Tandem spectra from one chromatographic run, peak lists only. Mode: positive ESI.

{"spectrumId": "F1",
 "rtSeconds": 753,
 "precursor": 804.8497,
 "peaks": [[158.9689,48],[226.9578,100],[227.9633,20],[242.9327,17],[294.9458,26],[359.9781,19],[362.9399,83],[430.9300,68],[498.9097,49],[502.0617,20],[532.8898,19],[566.9095,37],[634.8986,36],[770.8797,17]]}

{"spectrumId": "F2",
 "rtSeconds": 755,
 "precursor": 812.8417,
 "peaks": [[47.9708,12],[150.1424,24],[226.9728,100],[265.9897,12],[362.9604,17],[404.9547,13],[430.9558,39],[437.2227,14],[469.9686,15],[472.9554,17],[540.9482,12],[541.9426,22],[608.9399,12],[634.9312,17]]}

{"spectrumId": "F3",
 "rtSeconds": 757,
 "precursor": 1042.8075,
 "peaks": [[135.0354,15],[158.9969,14],[226.9960,73],[362.9948,57],[430.9989,90],[498.9936,73],[500.0131,18],[566.9958,100],[624.9840,14],[634.9951,63],[690.0996,16],[703.0099,37],[704.0074,17],[771.0010,79]]}

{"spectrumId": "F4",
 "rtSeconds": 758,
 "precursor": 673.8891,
 "peaks": [[130.0097,15],[200.9886,100],[226.9955,67],[228.9996,16],[253.1496,28],[261.1061,20],[266.0135,61],[269.0159,15],[287.0076,15],[336.9878,51],[362.9977,20],[404.1999,16],[444.0178,18],[670.7550,15]]}

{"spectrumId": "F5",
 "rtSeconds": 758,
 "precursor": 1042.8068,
 "peaks": [[158.9930,20],[226.9934,91],[227.9927,25],[346.7696,15],[362.9934,20],[430.9857,48],[498.9926,59],[566.9855,79],[634.9892,100],[635.9926,38],[702.9932,86],[703.9944,17],[770.9874,56],[838.9891,28]]}

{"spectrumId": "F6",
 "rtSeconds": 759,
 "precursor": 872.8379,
 "peaks": [[158.9909,22],[226.9906,100],[227.0517,16],[294.9902,40],[362.9915,44],[430.9964,62],[433.3737,13],[498.9925,27],[605.9894,24],[634.9890,22],[702.9925,18],[719.9830,13],[770.9620,21],[810.0491,15]]}

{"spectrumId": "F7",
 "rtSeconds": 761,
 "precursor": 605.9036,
 "peaks": [[91.9956,19],[130.0047,27],[158.9879,42],[160.9942,18],[200.9820,100],[226.9853,57],[228.9837,17],[242.9662,33],[265.9999,49],[267.0037,15],[336.9837,27],[362.9813,16],[379.2540,17],[547.3738,18]]}

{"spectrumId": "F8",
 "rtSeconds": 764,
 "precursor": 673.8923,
 "peaks": [[174.9641,24],[197.9980,16],[200.9794,57],[226.9787,75],[242.9560,30],[265.9921,100],[268.9728,25],[298.9576,16],[336.9691,20],[404.9635,22],[417.2676,20],[430.9739,41],[431.9578,16],[469.9884,26]]}

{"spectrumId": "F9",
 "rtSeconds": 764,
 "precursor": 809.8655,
 "peaks": [[158.9794,27],[200.9713,25],[226.9786,54],[265.9928,60],[311.1798,21],[336.9679,100],[362.9695,48],[363.9774,30],[401.9927,61],[404.9675,33],[430.9619,30],[469.9943,29],[472.9542,29],[498.9609,23]]}

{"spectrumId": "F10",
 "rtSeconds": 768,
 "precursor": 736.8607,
 "peaks": [[158.9740,27],[226.9690,100],[227.9726,12],[294.9590,16],[362.9517,52],[363.9504,12],[404.9532,10],[430.9463,48],[498.9420,33],[499.9536,9],[566.9274,31],[634.9270,23],[702.9265,9],[702.9785,10]]}

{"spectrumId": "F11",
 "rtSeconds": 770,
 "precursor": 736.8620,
 "peaks": [[158.9742,15],[226.9664,100],[227.9622,9],[265.9833,9],[294.9630,18],[362.9502,35],[363.9604,10],[430.7550,10],[430.9389,53],[498.9344,21],[566.9235,32],[634.9226,23],[702.9041,28],[703.9064,16]]}

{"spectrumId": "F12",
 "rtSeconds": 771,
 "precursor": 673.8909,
 "peaks": [[197.0907,21],[197.9836,17],[200.9631,66],[201.9609,20],[226.9615,100],[265.9698,76],[266.1256,20],[267.9697,19],[294.9544,30],[336.9410,37],[361.0412,23],[362.9427,46],[404.9312,35],[431.9434,19]]}

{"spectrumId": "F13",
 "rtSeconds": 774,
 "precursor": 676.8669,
 "peaks": [[158.9675,42],[200.9516,25],[226.9560,100],[265.9692,64],[336.8763,25],[336.9344,91],[362.9375,33],[378.9006,27],[380.9045,25],[401.9499,33],[402.9549,33],[404.9224,71],[430.9186,63],[472.9180,61]]}

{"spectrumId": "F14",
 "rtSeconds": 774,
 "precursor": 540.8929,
 "peaks": [[129.9902,24],[130.9932,11],[133.9919,11],[135.0025,11],[158.9726,12],[169.0957,13],[181.0843,11],[200.9576,100],[216.9260,10],[226.9564,42],[242.9357,11],[265.9707,16],[337.9401,11],[362.9392,17]]}

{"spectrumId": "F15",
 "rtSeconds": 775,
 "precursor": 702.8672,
 "peaks": [[90.9765,2],[158.9654,14],[226.9533,100],[227.9555,4],[294.9391,12],[362.9278,23],[363.9286,3],[364.9412,3],[430.9153,10],[498.9009,3],[635.9106,2]]}

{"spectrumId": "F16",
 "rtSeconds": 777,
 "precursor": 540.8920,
 "peaks": [[129.9898,36],[131.9958,11],[132.9900,11],[135.0029,13],[158.9684,20],[197.9735,11],[200.9570,100],[226.9584,50],[230.9290,11],[265.9796,11],[268.9657,13],[309.9961,12],[510.3404,15],[539.2776,10]]}

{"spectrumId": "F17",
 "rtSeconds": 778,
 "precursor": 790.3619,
 "peaks": [[226.9700,100],[335.9319,21],[362.9556,48],[379.9519,25],[430.9457,17],[446.9099,25],[447.9381,23],[470.0046,17],[515.9310,25],[540.9318,17],[566.9387,21],[583.9207,19],[608.9276,19],[609.9378,17]]}

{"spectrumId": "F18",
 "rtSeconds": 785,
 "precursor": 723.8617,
 "peaks": [[159.0327,19],[227.0450,100],[266.0644,11],[337.0718,16],[363.0782,27],[402.1026,12],[405.0963,14],[431.0930,47],[454.0526,11],[473.0946,17],[541.1108,18],[609.1270,19],[685.7328,11],[703.1694,18]]}

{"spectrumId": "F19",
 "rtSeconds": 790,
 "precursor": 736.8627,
 "peaks": [[158.9849,14],[226.9811,100],[228.9812,7],[294.9814,5],[362.9758,35],[363.9853,5],[430.9725,52],[431.9742,4],[498.9697,16],[514.9930,4],[566.9592,15],[634.9624,15],[635.9639,7],[702.9529,22]]}

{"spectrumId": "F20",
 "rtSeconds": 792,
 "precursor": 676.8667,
 "peaks": [[200.9601,82],[226.9637,51],[242.9358,43],[336.9475,92],[362.9461,25],[404.9415,100],[405.9333,16],[430.9291,16],[446.9208,19],[447.9155,16],[472.9277,65],[473.9284,20],[514.9136,20],[582.9068,21]]}

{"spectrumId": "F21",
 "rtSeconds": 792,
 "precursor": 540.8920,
 "peaks": [[158.9724,42],[174.9588,11],[200.9626,100],[201.9693,12],[218.9342,13],[226.9638,85],[242.9362,21],[243.9638,11],[268.9592,11],[378.9280,10],[394.2111,12],[441.3194,10],[478.2698,12],[526.8480,10]]}

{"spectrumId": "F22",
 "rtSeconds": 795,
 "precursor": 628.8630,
 "peaks": [[158.9809,10],[198.9732,5],[220.9571,24],[226.9783,12],[227.9733,5],[262.9450,5],[288.9535,100],[354.9354,5],[418.9338,5],[424.9523,5],[486.9184,7],[489.9438,6],[492.9441,5],[618.9192,6]]}

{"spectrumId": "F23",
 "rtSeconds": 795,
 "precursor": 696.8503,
 "peaks": [[106.9659,10],[158.9795,19],[220.9534,9],[226.9727,25],[288.9536,100],[290.9559,17],[356.9472,33],[358.9551,16],[418.9208,8],[424.9467,31],[430.9696,10],[486.9292,9],[496.9114,10],[562.8296,9]]}

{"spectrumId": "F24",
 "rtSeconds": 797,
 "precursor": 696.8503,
 "peaks": [[158.9645,13],[226.9516,50],[288.9205,78],[289.9212,18],[306.9011,14],[356.9089,21],[362.9232,16],[421.9000,13],[424.8930,100],[425.8996,21],[458.8534,13],[554.8411,15],[560.8702,19],[672.6407,17]]}

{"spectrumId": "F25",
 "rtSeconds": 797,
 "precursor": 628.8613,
 "peaks": [[158.9626,27],[220.9320,27],[221.9327,12],[226.9478,45],[288.9210,100],[310.2012,12],[354.8925,13],[356.9009,34],[368.8773,11],[414.8738,11],[418.8866,14],[470.8895,11],[480.8575,11],[482.8496,11]]}

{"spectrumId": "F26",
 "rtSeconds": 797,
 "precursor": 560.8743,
 "peaks": [[158.9641,33],[220.9323,52],[226.9492,17],[236.8974,9],[238.9481,14],[254.9336,10],[288.9220,100],[292.9074,11],[356.8485,11],[376.8668,10],[451.4908,10],[466.9892,9],[470.8765,9],[480.8400,12]]}

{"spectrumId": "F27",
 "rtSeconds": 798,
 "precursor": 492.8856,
 "peaks": [[214.9167,21],[220.9354,100],[224.9503,12],[232.9391,14],[248.9014,12],[288.9207,31],[318.8737,17],[336.8882,14],[338.8381,14],[342.8463,13],[373.8456,12],[430.8647,12],[434.8646,12],[447.8213,13]]}

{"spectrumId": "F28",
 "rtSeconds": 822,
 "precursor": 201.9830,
 "peaks": [[89.9356,15],[97.9882,22],[101.9470,100],[119.9644,18],[131.9718,21],[138.9692,32],[140.9625,38],[141.9648,19],[153.9529,21],[158.9669,42],[166.9432,23],[167.9528,18],[168.9602,17],[176.9833,27]]}

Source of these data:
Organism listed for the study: Scleractinia
Mass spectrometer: maXis
Preparation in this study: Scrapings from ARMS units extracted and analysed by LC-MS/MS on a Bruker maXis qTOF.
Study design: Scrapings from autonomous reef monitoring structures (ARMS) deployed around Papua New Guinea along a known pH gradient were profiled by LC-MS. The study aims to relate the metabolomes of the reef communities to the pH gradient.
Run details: method: maXis qTOF LC-MS; material: ARMS unit scrapings; setting: coral reef with pH gradient, Papua New Guinea
Project: Papua New Guinea pH gradient ARMS
MassIVE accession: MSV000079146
